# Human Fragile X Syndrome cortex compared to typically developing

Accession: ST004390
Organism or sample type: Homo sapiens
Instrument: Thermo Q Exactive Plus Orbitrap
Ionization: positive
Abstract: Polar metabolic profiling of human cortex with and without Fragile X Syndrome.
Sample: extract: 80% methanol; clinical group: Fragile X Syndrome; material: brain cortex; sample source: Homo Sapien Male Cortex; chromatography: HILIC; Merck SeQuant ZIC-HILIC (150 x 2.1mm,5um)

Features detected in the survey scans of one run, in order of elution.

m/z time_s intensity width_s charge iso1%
146.009 31 3.8e4 18 - -
209.154 31 2.4e4 64 - -
90.018 31 2.0e4 16 - -
170.100 31 1.7e4 12 - -
92.037 34 4.7e5 7 - -
191.085 34 1.9e5 7 - -
437.164 34 1.2e5 16 - -
352.182 34 8.5e4 19 - -
463.198 34 7.6e4 19 - -
327.073 34 6.4e4 20 - -
137.107 34 6.2e4 22 - -
244.189 34 5.0e4 34 - -
161.107 34 3.8e4 15 - -
413.092 34 3.7e4 10 - -
163.087 34 3.5e4 25 - -
409.183 34 2.5e4 20 - -
148.112 34 2.1e4 12 - -
214.180 34 2.0e4 19 - -
121.101 34 1.8e4 10 - -
284.331 35 2.3e4 20 - -
92.037 38 4.4e5 6 - -
167.081 40 2.4e4 15 - -
117.066 40 2.0e4 7 - -
88.079 41 2.9e4 10 - -
277.180 41 2.8e4 53 - -
182.081 41 2.4e4 15 - -
164.136 42 2.7e4 42 - -
267.195 42 2.5e4 15 - -
382.876 44 2.8e4 53 - -
199.176 44 2.0e4 18 - -
139.112 45 2.8e4 29 - -
140.107 45 2.7e4 16 - -
258.243 45 2.3e4 9 - -
170.093 45 2.3e4 26 - -
103.956 47 4.6e5 9 - -
278.038 47 4.5e5 6 - -
92.037 47 4.4e5 9 - -
88.022 47 3.9e5 13 - -
236.027 47 2.4e5 7 - -
105.954 47 2.3e5 9 - -
243.185 47 2.3e5 6 - -
435.167 47 1.8e5 6 - -
369.083 47 1.8e5 6 - -
274.097 47 1.7e5 7 - -
280.036 47 1.6e5 7 - -
411.094 47 1.5e5 7 - -
290.074 47 1.2e5 7 - -
127.123 47 1.2e5 6 - -
423.130 47 1.2e5 28 - -
437.164 47 1.0e5 9 - -
229.170 47 9.3e4 12 - -
133.076 47 8.6e4 7 - -
129.048 47 7.6e4 12 - -
127.062 47 6.2e4 7 - -
176.020 47 5.4e4 16 - -
245.165 47 4.7e4 9 - -
204.051 47 4.7e4 51 - -
256.169 47 3.8e4 15 - -
201.139 47 3.4e4 16 - -
214.159 47 3.2e4 37 - -
266.284 47 3.1e4 29 - -
122.060 47 3.1e4 28 - -
103.055 47 3.0e4 44 - -
148.087 47 2.9e4 16 - -
181.122 47 2.4e4 19 - -
213.123 47 2.2e4 26 - -
130.065 47 2.1e4 13 - -
187.144 47 2.1e4 7 - -
235.206 48 3.1e4 44 - -
164.115 48 2.7e4 23 - -
209.190 48 2.6e4 18 - -
225.123 48 2.5e4 28 - -
304.899 48 2.4e4 22 - -
246.134 48 2.1e4 28 - -
224.914 50 2.2e5 9 - -
226.913 50 2.0e5 6 - -
121.966 50 1.0e5 9 - -
196.133 50 2.1e4 16 - -
168.069 51 3.9e5 6 - -
74.072 51 2.6e5 13 - -
206.025 51 6.5e4 9 - -
114.071 51 5.2e4 18 - -
198.080 51 5.2e4 13 - -
190.050 51 4.3e4 18 - -
118.083 51 4.2e4 26 - -
160.076 51 2.5e4 12 - -
79.042 51 2.5e4 31 - -
170.081 51 2.4e4 12 - -
104.037 51 2.2e4 15 - -
143.039 51 2.1e4 18 - -
92.037 53 4.3e5 6 - -
181.060 53 2.5e4 13 - -
339.264 54 3.1e4 38 - -
215.094 54 2.9e4 42 - -
176.093 54 2.7e4 41 - -
235.169 54 2.6e4 41 - -
200.128 54 2.3e4 7 - -
88.022 56 3.4e5 6 - -
437.164 56 8.1e4 20 - -
148.112 56 3.6e4 9 - -
463.198 56 3.5e4 7 - -
163.087 56 2.7e4 19 - -
114.070 57 4.7e4 10 - -
117.074 59 3.6e4 61 - -
133.032 59 3.2e4 20 - -
610.183 59 2.7e4 16 - -
214.180 59 2.7e4 23 - -
136.022 60 3.8e5 26 - -
140.071 60 3.0e4 28 - -
106.087 60 2.4e4 13 - -
299.258 60 2.2e4 9 - -
138.066 60 1.9e4 26 - -
217.107 61 4.7e4 48 - -
124.112 61 2.9e4 7 - -
399.250 61 2.8e4 13 - -
195.138 61 2.7e4 19 - -
214.216 61 2.0e4 19 - -
130.154 63 4.0e4 18 - -
114.062 63 3.9e4 25 - -
222.112 63 3.9e4 42 - -
177.055 63 3.3e4 50 - -
295.227 63 2.6e4 9 - -
120.091 63 2.3e4 12 - -
284.331 63 2.3e4 18 - -
99.092 64 1.3e5 9 - -
73.077 64 1.2e5 9 - -
274.097 64 9.2e4 7 - -
186.114 64 8.1e4 20 - -
382.041 64 8.0e4 6 - -
209.107 64 7.1e4 15 - -
212.105 64 5.5e4 20 - -
146.009 64 5.2e4 38 - -
203.223 64 4.9e4 44 - -
458.383 64 4.6e4 25 - -
147.092 64 4.3e4 53 - -
173.156 64 3.4e4 7 - -
129.066 64 3.4e4 31 - -
301.141 64 3.2e4 26 - -
172.076 64 2.9e4 15 - -
101.071 64 2.9e4 23 - -
550.628 64 2.9e4 45 - -
167.118 64 2.8e4 10 - -
184.133 64 2.7e4 23 - -
176.107 64 2.6e4 15 - -
203.121 64 2.6e4 19 - -
160.170 64 2.5e4 19 - -
119.049 64 2.1e4 10 - -
159.100 66 3.4e5 9 - -
103.956 66 3.3e5 7 - -
278.038 66 2.2e5 6 - -
105.954 66 1.6e5 6 - -
369.083 66 1.5e5 6 - -
411.094 66 1.3e5 6 - -
327.073 66 1.1e5 7 - -
236.027 66 1.1e5 6 - -
224.914 66 9.9e4 13 - -
121.966 66 8.3e4 7 - -
413.092 66 7.8e4 9 - -
381.120 66 7.6e4 12 - -
371.081 66 7.4e4 12 - -
425.128 66 6.1e4 12 - -
130.164 66 5.2e4 15 - -
148.097 66 3.6e4 48 - -
144.102 66 3.2e4 57 - -
164.107 66 2.6e4 34 - -
105.045 66 2.3e4 16 - -
131.064 67 1.7e5 9 - -
198.128 67 1.4e5 7 - -
87.100 67 7.4e4 12 - -
173.115 67 5.1e4 25 - -
231.149 67 3.3e4 34 - -
291.253 67 3.2e4 42 - -
167.107 67 3.0e4 18 - -
327.253 67 2.9e4 45 - -
115.112 67 2.7e4 9 - -
161.111 67 2.7e4 51 - -
226.216 67 2.6e4 16 - -
196.133 67 2.5e4 18 - -
82.066 67 2.5e4 26 - -
111.081 67 2.5e4 10 - -
133.086 67 2.4e4 26 - -
147.076 67 2.1e4 20 - -
194.080 67 1.9e4 12 - -
165.091 67 1.8e4 9 - -
118.082 69 3.9e4 28 - -
203.184 69 3.4e4 39 - -
201.112 69 2.2e4 42 - -
192.102 69 2.0e4 9 - -
130.154 70 4.6e4 22 - -
108.056 70 2.6e4 23 - -
263.081 72 3.3e4 22 - -
212.128 72 2.2e4 10 - -
87.056 72 2.2e4 23 - -
92.037 73 4.7e5 10 - -
98.097 73 3.8e4 73 - -
97.065 73 3.4e4 45 - -
177.127 73 3.4e4 31 - -
186.124 73 2.9e4 34 - -
258.242 73 2.4e4 10 - -
191.085 75 1.1e5 6 - -
149.074 75 9.0e4 9 - -
187.107 75 3.8e4 61 - -
219.185 75 3.8e4 12 - -
136.048 75 2.6e4 9 - -
167.082 75 2.6e4 18 - -
445.408 75 2.6e4 16 - -
246.133 75 2.0e4 9 - -
170.093 76 3.2e4 13 - -
164.115 76 2.6e4 16 - -
184.170 76 2.5e4 12 - -
242.158 76 1.9e4 12 - -
103.956 78 4.5e5 9 - -
105.954 78 2.1e5 9 - -
92.058 78 3.5e4 26 - -
95.050 78 3.4e4 53 - -
147.055 78 2.8e4 18 - -
143.040 78 2.5e4 10 - -
213.123 78 2.4e4 9 - -
121.065 79 2.5e4 10 - -
399.250 79 2.2e4 12 - -
411.094 80 9.4e4 10 - -
280.036 80 8.3e4 10 - -
202.216 80 3.1e4 19 - -
212.091 82 2.3e5 7 - -
214.099 82 1.0e5 12 - -
212.087 82 9.6e4 12 - -
213.094 82 8.6e4 9 - -
369.084 82 6.6e4 6 - -
308.091 82 4.7e4 6 - -
87.839 83 1.2e5 4 - -
808.559 83 1.2e5 9 - -
520.355 83 6.8e4 6 - -
810.681 85 6.2e5 12 1 52
599.503 85 5.9e5 7 1 44
887.563 85 5.9e5 9 1 48
808.665 85 3.9e5 10 1 43
812.543 85 3.7e5 12 1 49
890.638 85 3.6e5 9 1 58
792.669 85 3.1e5 7 1 45
625.519 85 2.7e5 9 1 43
475.297 85 2.5e5 7 1 37
492.324 85 2.2e5 7 - -
651.534 85 2.2e5 10 1 39
530.347 85 2.1e5 9 1 36
603.535 85 2.1e5 9 1 39
428.355 85 1.8e5 16 - -
876.559 85 1.7e5 7 1 53
708.511 85 1.5e5 12 1 59
859.532 85 1.4e5 9 1 56
440.267 85 1.3e5 12 - -
792.604 85 1.3e5 6 - -
549.488 85 1.1e5 7 - -
648.628 85 1.0e5 13 - -
575.503 85 9.0e4 9 - -
800.660 85 9.0e4 10 1 44
355.070 85 8.9e4 13 - -
902.575 85 8.7e4 7 - -
646.613 85 8.5e4 9 - -
736.542 85 8.3e4 6 - -
908.647 85 8.2e4 9 - -
822.679 85 7.9e4 12 1 58
885.548 85 7.8e4 6 - -
726.588 85 7.1e4 16 - -
93.060 85 7.1e4 7 - -
906.635 85 7.0e4 7 1 69
776.231 85 6.7e4 10 - -
806.685 85 6.1e4 6 - -
842.705 85 5.9e4 6 - -
888.621 85 5.9e4 7 - -
445.120 85 5.6e4 7 - -
598.487 85 4.3e4 6 - -
605.550 86 5.4e5 10 1 40
680.480 86 4.6e5 13 1 42
840.574 86 4.5e5 10 1 53
826.675 86 3.6e5 10 1 58
762.527 86 3.4e5 10 1 58
353.196 86 3.1e5 14 1 22
828.690 86 2.6e5 10 1 47
814.557 86 2.3e5 12 1 41
816.574 86 2.1e5 12 1 44
87.839 86 2.1e5 7 - -
371.101 86 2.0e5 12 1 31
796.665 86 1.6e5 12 1 49
818.589 86 1.6e5 15 1 43
368.388 86 1.5e5 16 - -
628.194 86 1.4e5 9 1 50
133.101 86 1.4e5 46 - -
551.503 86 1.4e5 9 - -
854.575 86 1.4e5 9 1 49
814.675 86 1.4e5 15 1 54
824.696 86 1.3e5 10 1 76
499.269 86 1.1e5 17 - -
339.345 86 1.0e5 19 - -
702.213 86 9.8e4 12 - -
840.689 86 9.6e4 9 - -
554.176 86 9.4e4 9 - -
782.649 86 9.4e4 15 - -
854.707 86 8.9e4 7 - -
73.717 86 8.9e4 10 - -
297.082 86 8.9e4 10 - -
400.324 86 8.6e4 19 - -
838.711 86 8.6e4 10 - -
429.314 86 8.6e4 20 - -
337.201 86 8.5e4 12 - -
518.311 86 8.5e4 14 - -
87.951 86 8.5e4 12 - -
630.618 86 8.3e4 10 - -
703.214 86 8.1e4 6 1 51
386.341 86 7.4e4 7 - -
655.566 86 7.3e4 7 - -
368.352 86 6.4e4 6 - -
281.051 86 5.7e4 6 - -
452.482 86 5.2e4 12 - -
319.284 86 4.8e4 12 - -
505.411 88 3.8e5 12 1 34
312.326 88 3.7e5 19 1 20
223.064 88 1.3e5 15 - -
326.341 88 1.2e5 16 - -
501.285 88 8.8e4 13 - -
806.569 88 6.6e4 12 - -
768.553 88 6.3e4 9 - -
850.250 88 4.4e4 6 - -
421.317 89 1.9e5 35 1 28
782.569 89 1.3e5 16 1 52
758.569 89 8.8e4 14 - -
728.558 89 7.2e4 10 - -
776.557 89 7.0e4 12 - -
424.451 89 6.3e4 10 - -
189.112 89 5.3e4 9 - -
429.359 89 5.0e4 10 - -
703.574 91 4.2e5 17 1 41
728.603 91 3.5e5 22 1 26
732.555 91 2.5e5 14 1 38
710.592 91 2.2e5 23 1 49
764.939 91 1.2e5 10 2 87
706.538 91 1.1e5 13 1 52
450.352 91 9.8e4 32 - -
872.645 91 9.2e4 19 1 53
981.339 91 8.2e4 13 - -
475.281 91 6.4e4 17 - -
470.435 91 6.4e4 9 - -
610.184 91 6.3e4 16 - -
702.542 91 4.9e4 9 - -
734.569 92 5.2e5 27 1 47
773.944 92 4.6e5 10 2 98
787.960 92 4.4e5 9 2 77
74.072 92 3.1e5 14 - -
699.245 92 2.5e5 12 1 30
736.926 92 2.5e5 10 2 77
368.144 92 2.1e5 23 - -
729.589 92 2.0e5 14 - -
363.289 92 1.5e5 25 - -
692.919 92 1.3e5 10 2 99
706.934 92 1.2e5 10 2 63
467.277 92 9.1e4 23 - -
328.303 92 8.5e4 14 - -
750.942 92 8.3e4 7 2 82
810.600 92 8.3e4 13 1 60
204.087 94 4.8e5 25 - -
186.076 94 3.7e5 29 - -
338.341 94 3.5e5 23 - -
511.303 94 2.5e5 22 1 28
298.310 94 2.4e5 23 1 22
549.543 94 2.1e5 20 - -
838.467 94 1.7e5 7 2 65
73.025 94 1.7e5 10 - -
852.482 94 1.7e5 6 2 83
788.615 94 1.5e5 36 - -
557.287 94 1.4e5 19 - -
592.324 94 1.1e5 32 - -
340.357 94 1.0e5 16 - -
533.287 94 9.3e4 25 - -
745.250 94 9.1e4 20 - -
954.512 94 8.8e4 17 2 100
919.691 94 8.8e4 12 - -
342.299 94 7.6e4 19 - -
480.514 94 7.4e4 16 - -
786.600 94 7.3e4 14 - -
81.289 94 7.2e4 27 - -
940.497 94 6.9e4 13 2 90
752.558 94 6.7e4 16 - -
515.277 94 5.8e4 13 - -
84.509 94 5.1e4 12 - -
632.401 94 3.8e4 13 - -
566.550 95 3.0e5 22 1 40
337.273 95 1.2e5 27 - -
508.545 95 1.1e5 22 1 50
536.576 95 8.4e4 17 - -
539.277 95 7.9e4 23 - -
297.279 95 7.2e4 20 - -
512.197 95 7.1e4 20 - -
778.955 95 6.8e4 10 2 107
358.277 95 6.7e4 19 - -
388.288 95 4.6e4 14 - -
454.155 96 3.1e5 13 1 24
284.295 96 2.8e5 35 - -
493.292 96 1.7e5 19 - -
595.585 96 1.4e5 17 1 43
757.638 96 1.2e5 27 1 49
572.298 96 1.1e5 26 - -
